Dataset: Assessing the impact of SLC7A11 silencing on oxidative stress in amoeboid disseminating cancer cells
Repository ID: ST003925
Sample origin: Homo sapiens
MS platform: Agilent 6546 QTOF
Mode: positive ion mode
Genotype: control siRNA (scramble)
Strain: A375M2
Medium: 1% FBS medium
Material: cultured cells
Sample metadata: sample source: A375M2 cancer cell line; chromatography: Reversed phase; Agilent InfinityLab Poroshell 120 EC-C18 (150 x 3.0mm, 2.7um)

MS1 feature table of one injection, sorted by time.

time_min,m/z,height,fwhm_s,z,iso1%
7.11,477.106,1.0e4,5,-,-
7.11,170.057,9.1e3,4,-,-
7.11,432.237,8.4e3,3,-,-
7.11,323.125,7.0e3,4,-,-
7.11,308.065,6.8e3,6,-,-
7.11,565.936,6.4e3,8,-,-
7.11,152.056,6.0e3,19,-,-
7.11,521.975,5.8e3,8,-,-
7.11,616.819,5.0e3,15,-,-
7.13,176.065,2.2e4,6,1,8
7.13,499.086,1.3e4,5,-,-
7.13,389.975,1.2e4,7,-,-
7.13,456.826,1.0e4,21,-,-
7.13,352.015,9.9e3,6,1,20
7.13,610.806,9.8e3,30,-,-
7.13,632.788,9.2e3,12,-,-
7.13,170.048,8.8e3,6,-,-
7.13,200.076,8.6e3,6,-,-
7.13,654.768,7.1e3,12,-,-
7.13,285.177,6.6e3,4,-,-
7.13,332.023,5.9e3,15,-,-
7.13,285.165,5.7e3,5,-,-
7.13,521.068,5.4e3,5,-,-
7.13,373.997,5.1e3,6,-,-
7.13,587.920,4.8e3,5,-,-
7.14,250.092,1.3e4,6,1,20
7.14,281.073,8.0e3,6,-,-
7.14,559.922,5.8e3,16,-,-
7.14,137.045,5.5e3,16,-,-
7.16,339.201,1.8e4,8,1,24
7.16,298.095,1.3e4,6,1,19
7.16,213.086,8.0e3,7,-,-
7.16,195.075,7.4e3,6,-,-
7.16,144.065,7.3e3,11,-,-
7.16,259.092,7.0e3,6,-,-
7.16,252.169,5.4e3,5,-,-
7.18,193.096,2.2e4,7,1,18
7.18,197.128,1.1e4,8,-,-
7.18,396.885,1.0e4,12,-,-
7.18,199.070,8.9e3,6,-,-
